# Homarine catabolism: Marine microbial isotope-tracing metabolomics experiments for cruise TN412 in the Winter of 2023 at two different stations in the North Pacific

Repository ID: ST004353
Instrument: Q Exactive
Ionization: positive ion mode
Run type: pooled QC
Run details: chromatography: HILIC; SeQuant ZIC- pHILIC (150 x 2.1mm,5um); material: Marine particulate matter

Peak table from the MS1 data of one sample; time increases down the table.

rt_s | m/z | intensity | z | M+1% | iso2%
97 | 300.217 | 9.3e4 | - | - | -
97 | 340.212 | 6.3e4 | - | - | -
97 | 108.081 | 4.9e4 | - | - | -
98 | 312.225 | 1.4e5 | - | - | -
98 | 410.254 | 1.4e5 | 1 | 27 | -
98 | 412.270 | 8.8e4 | - | - | -
98 | 332.280 | 7.5e4 | - | - | -
98 | 89.060 | 6.6e4 | - | - | -
98 | 346.223 | 6.5e4 | - | - | -
98 | 305.174 | 6.4e4 | - | - | -
98 | 119.086 | 5.8e4 | - | - | -
98 | 468.244 | 5.6e4 | - | - | -
98 | 316.228 | 5.0e4 | - | - | -
99 | 96.089 | 3.6e5 | - | - | -
99 | 180.160 | 1.6e5 | - | - | -
99 | 185.115 | 9.7e4 | - | - | -
99 | 107.071 | 9.2e4 | - | - | -
99 | 370.208 | 9.0e4 | - | - | -
99 | 384.238 | 6.3e4 | - | - | -
100 | 298.201 | 1.4e5 | - | - | -
100 | 324.217 | 7.3e4 | - | - | -
100 | 208.191 | 7.0e4 | - | - | -
100 | 197.117 | 5.8e4 | - | - | -
100 | 371.183 | 5.5e4 | - | - | -
100 | 426.249 | 5.4e4 | - | - | -
100 | 295.154 | 4.9e4 | - | - | -
101 | 256.059 | 8.0e4 | - | - | -
101 | 164.136 | 7.0e4 | - | - | -
101 | 281.175 | 6.3e4 | - | - | -
101 | 115.076 | 6.0e4 | - | - | -
101 | 552.302 | 5.2e4 | - | - | -
102 | 288.253 | 1.8e5 | - | - | -
102 | 476.307 | 1.2e5 | - | - | -
102 | 342.228 | 8.4e4 | - | - | -
102 | 253.143 | 6.8e4 | - | - | -
102 | 347.185 | 5.9e4 | - | - | -
102 | 97.065 | 5.3e4 | - | - | -
102 | 375.215 | 5.2e4 | - | - | -
103 | 326.197 | 1.4e5 | - | - | -
103 | 291.273 | 1.2e5 | - | - | -
